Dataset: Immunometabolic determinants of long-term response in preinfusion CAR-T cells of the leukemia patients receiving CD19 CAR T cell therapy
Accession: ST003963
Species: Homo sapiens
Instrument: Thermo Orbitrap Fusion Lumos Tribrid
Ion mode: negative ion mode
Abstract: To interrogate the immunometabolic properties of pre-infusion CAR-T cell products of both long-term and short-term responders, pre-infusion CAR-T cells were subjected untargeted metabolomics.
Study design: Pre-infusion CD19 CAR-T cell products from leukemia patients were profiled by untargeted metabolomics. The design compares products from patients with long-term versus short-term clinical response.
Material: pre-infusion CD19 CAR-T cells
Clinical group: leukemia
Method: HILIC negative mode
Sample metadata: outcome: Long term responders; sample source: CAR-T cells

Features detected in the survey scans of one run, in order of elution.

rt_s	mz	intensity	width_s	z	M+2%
449	215.0171	4.9e4	5	-	-
449	73.0294	2.5e5	6	-	-
449	257.0278	1.5e5	5	-	-
449	133.0143	1.3e5	3	-	-
449	103.0037	1.2e5	3	-	-
449	221.0041	1.1e5	7	-	-
449	99.0087	8.8e4	35	-	-
449	175.0248	8.8e4	3	-	-
449	139.0014	7.2e4	3	-	-
449	279.0097	6.8e4	6	-	-
449	194.9399	6.1e4	41	-	-
449	236.9994	5.3e4	6	-	-
450	129.0557	1.6e5	4	-	-
450	141.0233	9.0e4	9	-	-
451	113.9890	3.9e4	85	-	-
451	199.0361	3.4e4	46	-	-
452	227.0673	3.4e4	8	-	-
453	202.0896	3.1e5	6	-	-
453	129.0557	1.6e5	4	-	-
453	396.9306	1.1e5	35	-	-
453	202.0376	4.3e4	3	-	-
453	478.9337	3.9e4	20	-	-
453	200.9870	3.2e4	4	-	-
453	300.9791	2.6e4	25	-	-
454	141.0226	1.2e5	13	-	-
454	133.0143	1.2e5	3	-	-
454	112.9891	3.1e4	6	-	-
454	159.0300	2.7e4	15	-	-
454	175.0248	8.0e4	2	-	-
455	202.0551	8.6e4	3	-	-
455	236.9529	5.0e4	63	-	-
457	130.0510	1.3e5	10	-	-
457	88.0404	8.5e4	9	-	-
457	212.0537	4.9e4	9	-	-
457	438.9234	5.1e4	28	-	-
457	255.9606	4.0e4	71	-	-
457	170.0434	3.2e4	7	-	-
458	202.0501	5.1e4	7	-	-
459	129.0557	1.4e5	4	1	-
459	175.0247	3.0e5	3	-	-
459	202.0600	2.3e5	14	-	-
459	103.0037	2.1e5	2	-	-
459	202.0994	1.4e5	7	-	-
459	101.0244	1.4e5	17	-	-
459	147.0299	1.3e5	2	-	-
459	118.0227	1.1e5	2	-	-
459	336.9641	1.1e5	31	1	-
459	257.0277	1.1e5	4	-	-
459	414.8871	1.0e5	33	-	-
459	99.0087	9.4e4	9	-	-
459	396.8764	7.3e4	32	-	-
459	201.6861	6.9e4	4	-	-
459	132.0302	5.3e4	4	-	-
459	215.0173	4.4e4	4	-	-
459	89.8136	3.9e4	13	-	-
460	336.9097	1.8e5	34	-	-
460	202.0580	8.7e4	4	-	-
460	496.8353	3.9e4	28	-	-
460	498.8894	2.8e4	6	-	-
462	474.8535	7.4e4	31	1	-
462	556.8562	2.7e4	31	-	-
463	456.8432	5.1e4	31	-	-
464	141.0228	7.3e4	7	-	-
464	141.0230	6.1e4	9	-	-
464	227.0675	2.6e4	5	-	-
464	91.0301	1.3e5	5	-	-
464	202.4732	5.6e4	8	-	-
464	328.9588	5.3e4	54	-	-
464	330.9560	2.7e4	49	-	-
465	202.0457	5.7e4	6	-	-
465	202.0405	5.2e4	5	-	-
465	202.0899	2.6e5	7	-	-
466	278.9974	7.7e4	48	-	-
466	202.1087	5.1e4	3	-	-
466	534.8206	3.4e4	11	-	-
466	480.8791	2.9e4	18	-	-
467	254.9064	1.2e5	67	-	-
467	124.1219	3.1e5	3	-	-
468	115.0401	1.9e5	13	-	-
468	516.8097	3.8e4	28	-	-
469	129.0557	1.6e5	11	-	-
469	118.0510	2.6e5	3	-	-
469	356.9203	3.3e4	23	-	-
470	257.0278	7.1e4	2	-	-
470	201.6824	7.0e4	10	-	-
470	175.0247	6.6e4	3	-	-
470	286.9506	5.1e4	58	-	-
470	194.9061	4.9e4	57	-	-
470	358.9746	3.4e4	21	-	-
470	141.0232	4.1e4	17	-	-
470	202.1152	2.9e4	5	-	-
471	338.9639	1.2e5	65	-	-
471	200.0547	8.6e4	7	-	-
472	124.1219	2.9e5	6	-	-
472	337.9096	2.8e4	31	-	-
472	91.0302	1.3e5	8	-	-
472	430.1564	4.2e4	5	-	-
473	292.0161	8.0e4	9	-	-
473	202.4756	7.3e4	12	-	-
473	201.3522	5.5e4	25	-	-
